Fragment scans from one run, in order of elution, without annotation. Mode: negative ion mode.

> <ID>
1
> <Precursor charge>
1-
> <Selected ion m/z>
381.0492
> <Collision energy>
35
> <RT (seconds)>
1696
(241.017, 100%)

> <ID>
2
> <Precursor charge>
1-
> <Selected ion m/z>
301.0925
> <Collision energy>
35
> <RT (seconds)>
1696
(283.142, 2%)
(271.286, 1%)
(268.994, 3%)
(257.038, 2%)
(255.021, 1%)
(223.123, 12%)
(214.897, 1%)
(208.914, 1%)
(193.112, 3%)
(181.015, 9%)
(169.054, 33%)
(161.032, 100%)
(158.932, 9%)
(151.090, 1%)
(148.975, 2%)
(143.035, 6%)
(138.961, 74%)
(136.972, 3%)
(128.928, 1%)
(125.000, 3%)
(123.996, 15%)
(121.061, 3%)
(112.928, 11%)
(100.973, 18%)
(99.006, 2%)
(96.944, 3%)

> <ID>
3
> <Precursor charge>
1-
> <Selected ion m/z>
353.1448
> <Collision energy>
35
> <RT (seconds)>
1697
(293.154, 2%)
(233.048, 2%)
(222.140, 12%)
(221.088, 100%)
(161.051, 12%)
(158.991, 1%)
(112.933, 2%)

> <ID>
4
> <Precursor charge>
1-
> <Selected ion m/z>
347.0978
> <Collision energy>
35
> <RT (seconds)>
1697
(302.105, 100%)
(301.123, 17%)
(167.068, 4%)

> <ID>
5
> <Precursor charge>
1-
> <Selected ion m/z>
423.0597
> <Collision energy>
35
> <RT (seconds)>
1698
(405.246, 2%)
(379.181, 5%)
(343.145, 9%)
(303.081, 3%)
(261.005, 100%)
(242.923, 15%)
(215.063, 31%)
(198.979, 87%)
(181.110, 5%)
(163.112, 2%)
(135.057, 1%)
(119.009, 2%)

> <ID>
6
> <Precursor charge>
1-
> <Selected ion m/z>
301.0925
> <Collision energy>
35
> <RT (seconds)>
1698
(283.030, 1%)
(256.932, 2%)
(223.039, 11%)
(193.014, 3%)
(181.028, 6%)
(179.062, 2%)
(168.965, 32%)
(165.991, 2%)
(161.044, 100%)
(158.985, 8%)
(151.066, 1%)
(148.931, 1%)
(142.957, 4%)
(139.028, 65%)
(136.976, 2%)
(125.105, 3%)
(124.018, 15%)
(123.057, 1%)
(113.022, 12%)
(100.974, 19%)
(99.020, 3%)
(97.014, 2%)
(94.949, 1%)
(89.040, 1%)

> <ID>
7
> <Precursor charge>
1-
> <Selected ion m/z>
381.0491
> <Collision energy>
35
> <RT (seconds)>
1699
(363.077, 2%)
(355.161, 2%)
(338.042, 2%)
(309.269, 1%)
(277.923, 1%)
(240.993, 100%)
(180.988, 1%)

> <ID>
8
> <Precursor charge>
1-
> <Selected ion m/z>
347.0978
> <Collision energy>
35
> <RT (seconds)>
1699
(304.173, 1%)
(302.167, 100%)
(301.220, 25%)
(167.085, 5%)

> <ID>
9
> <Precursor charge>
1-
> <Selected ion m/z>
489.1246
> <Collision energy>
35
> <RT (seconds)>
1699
(479.342, 5%)
(471.139, 94%)
(445.267, 85%)
(443.298, 23%)
(442.306, 13%)
(429.250, 10%)
(427.371, 7%)
(409.118, 19%)
(403.091, 7%)
(401.262, 6%)
(399.425, 6%)
(397.270, 9%)
(389.068, 4%)
(372.913, 3%)
(365.108, 3%)
(355.109, 14%)
(349.133, 4%)
(338.214, 4%)
(337.203, 100%)
(319.216, 6%)
(309.208, 36%)
(308.232, 6%)
(307.272, 3%)
(301.203, 4%)
(277.026, 18%)
(275.037, 3%)
(259.145, 8%)
(256.041, 4%)
(217.059, 6%)
(193.232, 3%)
(179.044, 5%)
(174.835, 11%)
(161.161, 4%)
(156.876, 4%)
(151.000, 44%)
(147.050, 4%)

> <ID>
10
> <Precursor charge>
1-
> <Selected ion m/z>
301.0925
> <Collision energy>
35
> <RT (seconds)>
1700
(282.993, 3%)
(269.009, 1%)
(257.050, 2%)
(255.039, 2%)
(241.131, 1%)
(238.999, 1%)
(223.120, 11%)
(193.117, 3%)
(181.019, 6%)
(178.985, 1%)
(169.021, 43%)
(161.011, 100%)
(158.936, 10%)
(143.051, 3%)
(139.033, 57%)
(138.083, 2%)
(137.066, 2%)
(125.077, 4%)
(123.913, 12%)
(120.942, 3%)
(112.923, 12%)
(100.935, 14%)
(98.964, 3%)
(97.038, 2%)

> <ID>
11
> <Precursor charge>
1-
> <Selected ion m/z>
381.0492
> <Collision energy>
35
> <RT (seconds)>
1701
(363.305, 2%)
(355.244, 2%)
(338.144, 2%)
(309.312, 1%)
(241.001, 100%)
(181.060, 1%)
(147.065, 1%)

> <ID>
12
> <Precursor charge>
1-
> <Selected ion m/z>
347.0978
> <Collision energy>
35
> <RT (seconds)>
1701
(302.138, 100%)
(301.158, 14%)
(167.024, 3%)

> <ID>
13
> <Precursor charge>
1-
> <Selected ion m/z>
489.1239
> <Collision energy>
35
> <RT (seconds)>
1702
(480.190, 7%)
(471.188, 60%)
(469.285, 4%)
(456.095, 3%)
(445.204, 70%)
(443.099, 14%)
(432.850, 5%)
(426.979, 2%)
(416.975, 2%)
(409.187, 20%)
(402.932, 5%)
(401.222, 12%)
(397.273, 8%)
(393.046, 2%)
(383.352, 3%)
(371.083, 3%)
(357.214, 2%)
(355.404, 4%)
(337.167, 100%)
(326.942, 5%)
(319.057, 6%)
(311.273, 2%)
(309.081, 50%)
(308.149, 2%)
(277.163, 8%)
(275.272, 4%)
(273.052, 2%)
(267.252, 2%)
(217.074, 6%)
(195.206, 2%)
(180.861, 2%)
(174.926, 6%)
(166.877, 2%)
(158.945, 3%)
(156.951, 5%)
(150.982, 54%)

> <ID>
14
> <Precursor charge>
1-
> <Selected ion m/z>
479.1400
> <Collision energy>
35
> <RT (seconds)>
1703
(461.290, 8%)
(460.532, 3%)
(443.336, 4%)
(435.267, 2%)
(433.244, 100%)
(413.500, 2%)
(411.310, 2%)
(391.170, 1%)
(388.958, 1%)
(387.205, 1%)
(381.368, 3%)
(363.191, 1%)
(360.199, 1%)
(353.297, 1%)
(344.971, 2%)
(327.056, 4%)
(311.278, 1%)
(309.107, 4%)
(299.300, 1%)
(280.129, 1%)
(259.036, 2%)
(243.059, 1%)
(149.053, 2%)

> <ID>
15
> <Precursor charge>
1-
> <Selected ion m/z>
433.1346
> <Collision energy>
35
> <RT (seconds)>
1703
(415.373, 2%)
(397.103, 2%)
(395.152, 1%)
(389.206, 6%)
(387.022, 3%)
(347.220, 2%)
(312.927, 2%)
(303.153, 1%)
(301.179, 100%)
(293.169, 2%)
(283.027, 2%)
(235.146, 1%)
(227.215, 2%)
(223.084, 4%)
(193.031, 1%)
(181.000, 3%)
(178.995, 2%)
(166.061, 1%)
(165.046, 1%)
(160.997, 25%)
(143.010, 1%)
(139.039, 12%)
(129.040, 1%)
(124.019, 5%)
(123.025, 1%)

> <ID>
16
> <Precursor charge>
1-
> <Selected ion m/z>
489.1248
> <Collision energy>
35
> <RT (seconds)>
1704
(480.360, 5%)
(472.876, 3%)
(471.176, 94%)
(469.256, 4%)
(453.125, 7%)
(451.342, 3%)
(446.262, 3%)
(445.234, 62%)
(444.536, 10%)
(443.199, 11%)
(442.209, 3%)
(429.209, 3%)
(427.447, 4%)
(409.228, 44%)
(403.054, 4%)
(401.303, 26%)
(397.152, 12%)
(396.236, 11%)
(391.253, 4%)
(358.373, 6%)
(341.331, 6%)
(337.137, 75%)
(319.116, 9%)
(309.094, 66%)
(307.269, 4%)
(290.927, 16%)
(277.141, 11%)
(275.032, 4%)
(274.239, 3%)
(234.888, 5%)
(213.056, 4%)
(193.111, 6%)
(174.938, 11%)
(173.035, 4%)
(158.995, 5%)
(150.951, 100%)

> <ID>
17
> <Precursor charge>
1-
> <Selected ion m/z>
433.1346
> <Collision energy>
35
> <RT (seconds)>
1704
(419.873, 3%)
(417.112, 59%)
(399.183, 5%)
(391.096, 5%)
(389.074, 19%)
(387.097, 6%)
(375.170, 17%)
(373.254, 13%)
(369.341, 5%)
(361.170, 6%)
(325.105, 4%)
(319.225, 7%)
(316.954, 7%)
(309.140, 7%)
(303.180, 13%)
(302.221, 100%)
(301.103, 43%)
(299.045, 3%)
(294.071, 4%)
(290.879, 5%)
(283.152, 3%)
(275.238, 11%)
(272.259, 5%)
(259.088, 21%)
(254.129, 4%)
(223.027, 9%)
(219.115, 4%)
(211.097, 6%)
(194.873, 4%)
(174.890, 22%)
(165.216, 3%)
(161.964, 18%)
(161.074, 41%)
(158.983, 4%)
(142.937, 11%)
(138.894, 9%)

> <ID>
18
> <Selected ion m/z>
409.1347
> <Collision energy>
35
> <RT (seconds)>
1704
(391.247, 7%)
(365.244, 4%)
(363.163, 10%)
(361.091, 1%)
(349.140, 2%)
(335.234, 3%)
(279.156, 4%)
(240.998, 100%)
(233.227, 2%)
(229.155, 2%)
(211.116, 6%)
(194.999, 1%)
(175.032, 1%)
(172.995, 3%)
(166.970, 2%)
(165.064, 1%)

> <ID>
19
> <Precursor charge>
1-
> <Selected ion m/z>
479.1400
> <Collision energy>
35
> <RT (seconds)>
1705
(461.272, 4%)
(460.454, 2%)
(448.458, 2%)
(442.843, 2%)
(435.057, 2%)
(433.765, 2%)
(433.156, 100%)
(423.192, 3%)
(395.160, 1%)
(391.203, 1%)
(348.787, 3%)
(347.385, 1%)
(345.276, 2%)
(316.929, 1%)
(309.142, 4%)
(300.285, 2%)
(275.146, 1%)
(257.242, 1%)
(181.108, 1%)
(153.050, 1%)

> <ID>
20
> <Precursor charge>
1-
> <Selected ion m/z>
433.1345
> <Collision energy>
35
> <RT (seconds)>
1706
(415.212, 2%)
(395.187, 1%)
(389.121, 3%)
(387.266, 2%)
(347.246, 3%)
(301.122, 100%)
(293.095, 3%)
(283.212, 3%)
(271.105, 2%)
(227.110, 3%)
(223.133, 3%)
(191.031, 1%)
(181.052, 2%)
(179.097, 2%)
(161.011, 25%)
(158.994, 3%)
(143.097, 1%)
(139.010, 16%)
(124.056, 2%)
(123.105, 1%)

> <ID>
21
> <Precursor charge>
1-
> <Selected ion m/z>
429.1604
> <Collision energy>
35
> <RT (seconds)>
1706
(385.225, 3%)
(383.279, 100%)
(343.133, 3%)

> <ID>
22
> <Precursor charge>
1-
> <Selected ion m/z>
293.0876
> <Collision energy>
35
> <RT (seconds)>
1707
(275.059, 21%)
(249.117, 100%)
(247.108, 39%)
(238.816, 9%)
(236.195, 3%)
(233.124, 9%)
(231.192, 35%)
(229.093, 19%)
(221.192, 27%)
(219.994, 11%)
(215.076, 8%)
(213.081, 6%)
(194.980, 2%)
(189.168, 4%)
(185.202, 16%)
(177.094, 3%)
(164.993, 5%)
(149.089, 9%)
(144.903, 8%)
(129.140, 4%)
(103.042, 8%)
(100.972, 14%)

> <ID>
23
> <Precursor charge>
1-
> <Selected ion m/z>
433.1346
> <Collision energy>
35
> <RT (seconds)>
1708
(389.026, 3%)
(387.224, 1%)
(347.290, 4%)
(301.124, 100%)
(293.196, 4%)
(283.136, 1%)
(223.102, 3%)
(193.095, 2%)
(181.048, 3%)
(179.055, 2%)
(160.923, 22%)
(158.859, 1%)
(151.029, 1%)
(138.980, 16%)
(123.861, 3%)

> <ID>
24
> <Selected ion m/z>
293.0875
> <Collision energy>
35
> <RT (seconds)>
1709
(275.219, 22%)
(263.290, 5%)
(257.168, 12%)
(251.024, 5%)
(249.252, 86%)
(247.823, 6%)
(247.094, 28%)
(245.099, 4%)
(233.189, 15%)
(231.046, 7%)
(221.053, 100%)
(219.139, 4%)
(205.069, 16%)
(197.057, 8%)
(189.125, 18%)
(178.952, 18%)
(177.183, 9%)
(171.037, 31%)
(145.162, 13%)
(137.028, 16%)
(128.884, 44%)
(120.995, 25%)
(111.075, 4%)

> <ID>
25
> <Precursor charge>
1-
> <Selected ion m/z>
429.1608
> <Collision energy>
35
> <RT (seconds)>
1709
(384.906, 1%)
(383.189, 100%)
(343.128, 5%)

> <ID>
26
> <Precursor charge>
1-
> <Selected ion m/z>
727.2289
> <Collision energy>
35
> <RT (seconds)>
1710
(709.268, 4%)
(667.236, 7%)
(433.232, 100%)
(301.163, 3%)
(248.946, 2%)

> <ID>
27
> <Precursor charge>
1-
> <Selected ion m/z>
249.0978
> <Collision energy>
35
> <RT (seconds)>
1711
(234.081, 8%)
(231.022, 100%)
(219.147, 5%)
(207.228, 33%)
(206.126, 13%)
(204.917, 42%)
(203.094, 25%)
(201.227, 17%)
(193.109, 12%)
(188.932, 6%)
(187.050, 3%)
(176.967, 18%)
(170.838, 4%)
(167.167, 15%)
(165.026, 59%)
(164.167, 4%)
(161.042, 9%)
(153.157, 2%)
(143.143, 5%)
(129.154, 13%)

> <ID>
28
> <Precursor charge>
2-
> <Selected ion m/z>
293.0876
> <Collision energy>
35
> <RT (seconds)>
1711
(505.229, 11%)
(275.023, 25%)
(257.213, 15%)
(249.147, 100%)
(247.193, 20%)
(246.240, 15%)
(231.115, 19%)
(221.029, 56%)
(195.472, 3%)
(189.392, 3%)
(188.674, 3%)
(187.199, 10%)
(184.968, 5%)
(177.130, 4%)
(171.360, 5%)
(169.717, 6%)
(161.296, 2%)
(159.023, 7%)
(146.974, 9%)
(145.406, 2%)
(114.870, 17%)

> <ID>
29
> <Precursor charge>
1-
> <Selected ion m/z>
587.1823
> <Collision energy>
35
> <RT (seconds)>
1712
(571.188, 1%)
(570.214, 1%)
(569.458, 2%)
(544.853, 1%)
(544.225, 100%)
(543.175, 49%)
(502.380, 5%)
(501.276, 2%)
(496.294, 2%)
(484.222, 6%)
(483.408, 3%)
(292.845, 5%)
(250.079, 1%)
(248.987, 5%)

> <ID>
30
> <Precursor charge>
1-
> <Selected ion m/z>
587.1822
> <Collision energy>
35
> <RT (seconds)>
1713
(570.314, 1%)
(544.279, 100%)
(543.206, 84%)
(507.454, 2%)
(502.408, 5%)
(484.327, 8%)
(483.364, 3%)
(293.846, 2%)
(292.872, 4%)
(250.135, 3%)
(248.949, 7%)
(207.148, 2%)

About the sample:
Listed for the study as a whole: Petroselinum crispum, blank sample
MS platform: LTQ-FT (Thermo Fisher Scientific)
Sample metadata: treatment: cultivation shelf grown, 15N labeled; organism: Petroselinum crispum; tissue: root; cultivar: Paramount
Title: LC-MS analysis of parsley
